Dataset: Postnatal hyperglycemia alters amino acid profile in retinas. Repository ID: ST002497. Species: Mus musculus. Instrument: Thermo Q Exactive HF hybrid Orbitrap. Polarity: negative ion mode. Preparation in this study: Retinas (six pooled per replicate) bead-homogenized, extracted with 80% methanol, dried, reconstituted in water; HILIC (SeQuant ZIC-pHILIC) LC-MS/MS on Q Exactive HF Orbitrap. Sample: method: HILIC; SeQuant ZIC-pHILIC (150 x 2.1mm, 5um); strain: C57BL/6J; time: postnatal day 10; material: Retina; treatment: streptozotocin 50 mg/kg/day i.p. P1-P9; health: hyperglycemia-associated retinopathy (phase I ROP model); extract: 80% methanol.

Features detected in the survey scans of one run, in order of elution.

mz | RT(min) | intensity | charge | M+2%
191.0662 | 17.07 | 3.4e4 | - | -
707.0787 | 17.07 | 3.3e4 | - | -
358.0172 | 17.07 | 2.1e4 | - | -
91.0387 | 17.07 | 2.0e4 | - | -
365.0293 | 17.09 | 2.3e4 | - | -
293.9970 | 17.09 | 1.8e4 | - | -
686.0998 | 17.09 | 1.8e4 | - | -
114.9351 | 17.11 | 5.7e4 | - | -
165.0183 | 17.11 | 2.7e4 | - | -
382.9995 | 17.11 | 1.9e4 | - | -
209.0084 | 17.13 | 6.4e4 | 1 | -
93.0177 | 17.13 | 4.4e4 | - | -
190.9718 | 17.13 | 3.4e4 | - | -
191.0674 | 17.13 | 2.8e4 | - | -
116.0705 | 17.13 | 2.2e4 | - | -
483.9850 | 17.15 | 2.5e4 | - | -
91.0386 | 17.15 | 2.0e4 | - | -
386.0081 | 17.18 | 8.0e4 | 1 | -
407.9898 | 17.18 | 2.2e4 | - | -
372.0082 | 17.18 | 2.2e4 | - | -
401.9729 | 17.18 | 1.9e4 | - | -
117.9275 | 17.22 | 1.9e4 | - | -
194.9050 | 17.24 | 1.4e5 | - | -
154.9463 | 17.27 | 6.1e4 | - | -
174.9460 | 17.27 | 4.7e4 | - | -
147.0288 | 17.27 | 4.4e4 | - | -
175.0239 | 17.27 | 2.7e4 | - | -
195.9050 | 17.27 | 1.9e4 | - | -
124.0062 | 17.29 | 1.1e5 | - | -
235.9531 | 17.29 | 1.0e5 | - | -
313.9308 | 17.29 | 2.4e4 | - | -
208.9339 | 17.31 | 2.0e4 | - | -
260.8921 | 17.31 | 1.8e4 | - | -
93.0177 | 17.34 | 3.7e4 | - | -
136.9610 | 17.34 | 2.8e4 | - | -
216.9279 | 17.34 | 2.4e4 | - | -
196.9281 | 17.36 | 2.4e4 | - | -
224.9153 | 17.41 | 7.8e4 | - | -
94.9963 | 17.41 | 2.7e4 | - | -
158.9430 | 17.43 | 1.1e5 | - | -
93.0177 | 17.43 | 3.8e4 | - | -
92.0242 | 17.45 | 2.8e4 | - | -
94.9958 | 17.48 | 2.6e4 | - | -
98.9656 | 17.48 | 2.2e4 | - | -
192.9188 | 17.50 | 3.1e4 | - | -
216.9183 | 17.50 | 1.7e4 | - | -
118.9409 | 17.57 | 6.6e4 | - | -
94.9630 | 17.57 | 2.7e4 | - | -
213.0010 | 17.59 | 1.7e4 | - | -
94.9961 | 17.64 | 2.8e4 | - | -
93.0177 | 17.66 | 4.2e4 | - | -
264.9081 | 17.66 | 3.9e4 | - | -
180.9511 | 17.66 | 2.1e4 | - | -
171.0742 | 17.66 | 2.0e4 | - | -
196.9281 | 17.70 | 2.3e4 | - | -
94.9624 | 17.73 | 2.7e4 | - | -
194.9390 | 17.73 | 2.3e4 | - | -
118.9504 | 17.75 | 3.1e4 | - | -
92.0242 | 17.75 | 2.8e4 | - | -
106.0399 | 17.77 | 8.4e4 | - | -
94.9631 | 17.80 | 2.7e4 | - | -
152.9261 | 17.82 | 2.2e4 | - | -
236.9209 | 17.82 | 2.1e4 | - | -
194.9389 | 17.87 | 2.2e4 | - | -
94.9626 | 17.91 | 2.8e4 | - | -
280.8731 | 18.03 | 2.1e4 | - | -
92.0242 | 18.08 | 3.0e4 | - | -
91.0389 | 18.08 | 2.1e4 | - | -
449.1049 | 18.10 | 9.5e4 | 1 | -
159.1129 | 18.10 | 3.2e4 | - | -
224.0483 | 18.10 | 3.1e4 | 2 | -
471.0867 | 18.10 | 2.0e4 | - | -
96.9762 | 18.15 | 8.3e4 | - | -
93.0177 | 18.15 | 3.9e4 | - | -
158.9335 | 18.22 | 4.1e4 | - | -
94.9630 | 18.22 | 2.6e4 | - | -
107.0351 | 18.24 | 2.7e4 | - | -
106.0399 | 18.26 | 1.1e5 | 1 | -
194.9390 | 18.26 | 2.3e4 | - | -
153.0659 | 18.26 | 2.3e4 | - | -
244.1663 | 18.33 | 3.9e4 | 1 | -
306.1668 | 18.35 | 8.7e4 | 1 | -
93.0178 | 18.35 | 4.5e4 | - | -
94.9963 | 18.38 | 2.8e4 | - | -
94.9959 | 18.52 | 2.9e4 | - | -
323.1458 | 18.52 | 2.6e4 | - | -
106.0399 | 18.56 | 5.9e4 | - | -
334.8961 | 18.58 | 2.9e4 | - | -
112.9361 | 18.63 | 4.9e4 | - | -
93.0178 | 18.63 | 4.4e4 | - | -
224.9058 | 18.65 | 2.7e4 | - | -
134.9720 | 18.68 | 3.1e4 | - | -
258.8909 | 18.68 | 2.3e4 | - | -
268.9241 | 18.68 | 2.0e4 | - | -
328.8791 | 18.70 | 3.5e4 | - | -
222.9143 | 18.72 | 8.4e4 | - | -
294.9033 | 18.72 | 4.3e4 | - | -
93.0178 | 18.72 | 4.2e4 | - | -
194.9390 | 18.75 | 2.4e4 | - | -
228.9313 | 18.77 | 1.4e5 | - | -
